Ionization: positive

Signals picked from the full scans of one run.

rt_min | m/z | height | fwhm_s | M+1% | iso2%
3.16 | 156.967 | 1.0e1 | 8 | - | -
3.17 | 116.070 | 8.2e0 | 5 | - | -
3.18 | 155.002 | 2.6e1 | 8 | - | -
3.18 | 186.953 | 2.2e1 | 6 | - | -
3.19 | 111.981 | 1.4e1 | 5 | - | -
3.20 | 169.967 | 8.1e0 | 4 | - | -
3.20 | 192.062 | 2.0e1 | 3 | - | -
3.20 | 303.139 | 1.1e1 | 5 | - | -
3.22 | 140.044 | 2.6e1 | 3 | - | -
3.25 | 302.121 | 1.2e1 | 3 | - | -
3.25 | 139.019 | 9.1e0 | 4 | - | -
3.26 | 112.013 | 1.5e1 | 9 | - | -
3.26 | 562.234 | 4.2e1 | 3 | - | -
3.26 | 142.959 | 8.5e0 | 4 | - | -
3.28 | 100.508 | 1.0e1 | 10 | - | -
3.29 | 157.998 | 1.4e1 | 3 | - | -
3.31 | 338.080 | 5.2e1 | 3 | - | -
3.31 | 205.083 | 1.5e1 | 6 | - | -
3.35 | 130.966 | 4.9e1 | 44 | - | -
3.36 | 730.162 | 4.0e1 | 3 | - | -
3.38 | 186.958 | 2.9e1 | 14 | - | -
3.38 | 115.962 | 1.6e1 | 12 | - | -
3.40 | 599.153 | 3.3e1 | 6 | - | -
3.40 | 259.111 | 1.6e1 | 6 | - | -
3.40 | 143.965 | 1.2e1 | 4 | - | -
3.43 | 128.951 | 5.4e1 | 36 | - | -
3.43 | 110.017 | 1.1e1 | 14 | - | -
3.44 | 503.207 | 1.4e1 | 3 | - | -
3.44 | 145.925 | 1.1e1 | 5 | - | -
3.46 | 143.957 | 1.2e1 | 6 | - | -
3.46 | 307.170 | 9.1e0 | 3 | - | -
3.47 | 112.016 | 1.4e1 | 11 | - | -
3.48 | 279.136 | 2.9e1 | 3 | - | -
3.51 | 111.018 | 3.6e1 | 13 | - | -
3.52 | 259.108 | 1.7e1 | 5 | - | -
3.54 | 347.131 | 3.1e1 | 2 | - | -
3.54 | 186.954 | 2.9e1 | 7 | - | -
3.58 | 111.016 | 2.3e1 | 3 | - | -
3.58 | 112.016 | 1.4e1 | 14 | - | -
3.58 | 110.018 | 1.2e1 | 6 | - | -
3.58 | 147.044 | 1.0e1 | 3 | - | -
3.59 | 595.123 | 1.2e1 | 5 | - | -
3.59 | 564.150 | 2.7e1 | 4 | - | -
3.59 | 293.112 | 2.0e1 | 3 | - | -
3.59 | 597.134 | 1.5e1 | 4 | - | -
3.60 | 579.134 | 5.2e1 | 3 | - | -
3.60 | 1215.192 | 4.6e1 | 3 | - | -
3.60 | 603.125 | 3.4e1 | 4 | - | -
3.60 | 338.543 | 2.7e1 | 3 | - | -
3.60 | 634.564 | 2.3e1 | 4 | - | -
3.60 | 584.674 | 2.0e1 | 4 | - | -
3.60 | 694.076 | 1.7e1 | 3 | - | -
3.64 | 112.960 | 1.1e1 | 6 | - | -
3.64 | 727.182 | 2.5e1 | 5 | - | -
3.64 | 369.118 | 1.5e1 | 4 | - | -
3.67 | 111.979 | 2.2e1 | 3 | - | -
3.67 | 209.153 | 1.9e1 | 3 | - | -
3.67 | 450.109 | 1.7e1 | 3 | - | -
3.67 | 115.962 | 1.6e1 | 4 | - | -
3.68 | 191.141 | 2.7e1 | 5 | - | -
3.68 | 158.004 | 1.3e1 | 3 | - | -
3.69 | 147.041 | 2.8e1 | 2 | - | -
3.69 | 110.016 | 1.2e1 | 9 | - | -
3.70 | 169.979 | 1.3e1 | 3 | - | -
3.70 | 263.140 | 1.2e1 | 4 | - | -
3.71 | 437.198 | 4.5e1 | 4 | - | -
3.71 | 155.001 | 2.4e1 | 4 | - | -
3.74 | 145.935 | 1.2e1 | 5 | - | -
3.75 | 100.507 | 1.5e1 | 7 | - | -
3.75 | 182.978 | 1.5e1 | 5 | - | -
3.75 | 139.962 | 1.3e1 | 5 | - | -
3.76 | 111.984 | 1.3e1 | 7 | - | -
3.76 | 171.989 | 1.2e1 | 6 | - | -
3.76 | 112.960 | 1.2e1 | 2 | - | -
3.77 | 102.092 | 2.8e1 | 32 | - | -
3.78 | 265.156 | 4.6e1 | 3 | - | -
3.78 | 609.099 | 3.4e1 | 4 | - | -
3.78 | 743.212 | 3.2e1 | 3 | - | -
3.79 | 924.628 | 2.6e1 | 5 | 76 | -
3.79 | 724.051 | 2.0e1 | 3 | - | -
3.79 | 112.013 | 1.0e1 | 5 | - | -
3.80 | 597.144 | 4.8e1 | 4 | - | -
3.80 | 338.545 | 4.1e1 | 7 | - | -
3.80 | 675.079 | 2.5e1 | 5 | - | -
3.80 | 461.104 | 2.1e1 | 6 | - | -
3.80 | 1184.272 | 1.9e1 | 3 | - | -
3.80 | 925.118 | 1.7e1 | 4 | - | -
3.80 | 585.394 | 1.6e1 | 4 | - | -
3.81 | 1217.195 | 3.3e1 | 3 | - | -
3.81 | 581.375 | 2.2e1 | 3 | - | -
3.81 | 102.089 | 1.8e1 | 4 | - | -
3.81 | 633.052 | 1.5e1 | 5 | - | -
3.81 | 115.963 | 1.1e1 | 3 | - | -
3.81 | 607.111 | 1.0e1 | 3 | - | -
3.81 | 605.133 | 1.0e1 | 4 | - | -
3.84 | 111.018 | 3.5e1 | 18 | - | -
3.84 | 339.046 | 1.8e1 | 4 | - | -
3.84 | 159.960 | 9.6e0 | 5 | - | -
3.85 | 473.252 | 1.8e1 | 3 | - | -
3.85 | 319.032 | 1.0e1 | 4 | - | -
3.86 | 607.598 | 4.3e1 | 2 | - | -
3.86 | 597.134 | 2.7e1 | 4 | - | -
3.87 | 599.596 | 2.8e1 | 4 | - | -
3.87 | 599.102 | 1.5e1 | 4 | - | -
3.87 | 1185.250 | 1.2e1 | 3 | - | -
3.87 | 169.973 | 9.8e0 | 3 | - | -
3.89 | 1182.222 | 1.9e1 | 3 | - | -
3.89 | 115.967 | 1.0e1 | 2 | - | -
3.90 | 330.023 | 9.1e0 | 4 | - | -
3.91 | 385.126 | 5.0e1 | 2 | - | -
3.91 | 723.070 | 2.4e1 | 5 | - | -
3.92 | 524.159 | 4.1e1 | 3 | - | -
3.92 | 754.053 | 1.6e1 | 2 | - | -
3.92 | 1276.232 | 5.0e1 | 2 | - | -
3.92 | 545.039 | 4.3e1 | 4 | - | -
3.92 | 627.153 | 3.4e1 | 3 | - | -
3.92 | 669.077 | 2.4e1 | 3 | - | -
3.92 | 665.571 | 1.6e1 | 3 | - | -
3.93 | 663.081 | 1.3e1 | 4 | - | -
3.95 | 159.965 | 1.1e1 | 7 | - | -
3.96 | 179.071 | 1.2e1 | 4 | - | -
3.97 | 758.229 | 1.1e1 | 6 | - | -
3.97 | 112.960 | 1.1e1 | 3 | - | -
3.98 | 130.965 | 3.9e1 | 13 | - | -
3.98 | 175.146 | 3.8e1 | 3 | - | -
3.98 | 110.019 | 1.1e1 | 6 | - | -
4.00 | 582.150 | 3.6e1 | 5 | - | -
4.00 | 186.959 | 3.2e1 | 9 | - | -
4.00 | 155.002 | 2.8e1 | 8 | - | -
4.02 | 209.150 | 5.4e1 | 3 | - | -
4.02 | 191.140 | 3.8e1 | 3 | - | -
4.02 | 114.971 | 1.4e1 | 6 | - | -
4.02 | 100.510 | 1.1e1 | 8 | - | -
4.03 | 127.073 | 1.5e1 | 3 | - | -
4.03 | 660.807 | 1.3e1 | 4 | - | -
4.03 | 653.309 | 5.0e1 | 3 | - | -
4.03 | 653.799 | 2.1e1 | 3 | - | -
4.03 | 115.962 | 1.7e1 | 5 | - | -
4.04 | 416.232 | 1.7e1 | 4 | - | -
4.05 | 665.073 | 5.2e1 | 4 | - | -
4.05 | 1746.346 | 2.3e1 | 4 | - | -
4.05 | 310.033 | 2.2e1 | 3 | - | -
4.05 | 620.071 | 2.1e1 | 3 | - | -
4.05 | 201.008 | 1.1e1 | 5 | - | -
4.06 | 331.549 | 1.4e1 | 4 | - | -
4.07 | 416.232 | 1.7e1 | 4 | - | -
4.08 | 674.544 | 1.8e1 | 3 | - | -
4.08 | 293.064 | 4.8e1 | 3 | - | -
4.08 | 701.092 | 2.5e1 | 4 | - | -
4.10 | 185.500 | 9.0e0 | 3 | - | -
4.11 | 194.502 | 1.0e1 | 5 | - | -
4.12 | 431.095 | 4.9e1 | 2 | - | -
4.12 | 471.078 | 1.2e1 | 4 | - | -
4.13 | 128.951 | 4.3e1 | 20 | - | -
4.13 | 447.094 | 2.6e1 | 3 | - | -
4.13 | 100.506 | 1.0e1 | 7 | - | -
4.14 | 159.101 | 2.9e1 | 3 | - | -
4.14 | 156.966 | 1.2e1 | 4 | - | -
4.14 | 112.960 | 9.1e0 | 5 | - | -
4.15 | 592.110 | 5.4e1 | 4 | 63 | -
4.15 | 610.267 | 4.2e1 | 7 | - | -
4.15 | 593.124 | 3.4e1 | 4 | - | -
4.15 | 603.095 | 2.8e1 | 4 | - | -
4.16 | 587.134 | 5.6e1 | 4 | - | -
4.16 | 141.054 | 1.4e1 | 3 | - | -
4.17 | 310.033 | 2.6e1 | 4 | - | -
4.17 | 659.092 | 2.1e1 | 5 | - | -
4.19 | 339.982 | 1.7e1 | 3 | - | -
4.19 | 130.967 | 5.0e1 | 8 | - | -
4.19 | 186.959 | 3.1e1 | 6 | - | -
4.20 | 452.063 | 1.0e1 | 4 | - | -
4.21 | 177.053 | 1.0e1 | 7 | - | -
4.22 | 186.955 | 3.1e1 | 3 | - | -
4.22 | 348.050 | 1.1e1 | 4 | - | -
4.24 | 171.995 | 1.2e1 | 4 | - | -
4.25 | 112.965 | 1.2e1 | 5 | - | -
4.25 | 100.509 | 1.1e1 | 8 | - | -
4.26 | 237.190 | 4.6e1 | 4 | - | -
4.28 | 533.172 | 2.0e1 | 5 | - | -
4.29 | 1244.222 | 4.1e1 | 3 | 80 | -
4.29 | 651.076 | 3.3e1 | 4 | - | -
4.29 | 595.919 | 2.4e1 | 4 | - | -
4.29 | 325.047 | 2.3e1 | 3 | - | -
4.29 | 139.969 | 1.0e1 | 7 | - | -
4.30 | 918.364 | 1.0e1 | 7 | - | -
4.32 | 186.958 | 3.5e1 | 5 | - | -
4.33 | 338.085 | 2.7e1 | 3 | - | -
4.33 | 201.005 | 1.6e1 | 6 | - | -
4.33 | 110.018 | 1.4e1 | 8 | - | -
4.34 | 112.014 | 2.0e1 | 14 | - | -
4.34 | 185.981 | 1.3e1 | 4 | - | -
4.36 | 111.983 | 3.0e1 | 4 | - | -
4.36 | 145.936 | 1.3e1 | 5 | - | -
4.36 | 593.145 | 2.1e1 | 4 | - | -
4.36 | 201.011 | 1.2e1 | 8 | - | -
4.37 | 472.020 | 1.4e1 | 4 | - | -
4.38 | 426.025 | 3.4e1 | 3 | - | -
4.38 | 105.032 | 2.8e1 | 3 | - | -
4.39 | 337.054 | 3.6e1 | 3 | - | -
4.39 | 518.214 | 3.4e1 | 4 | - | -
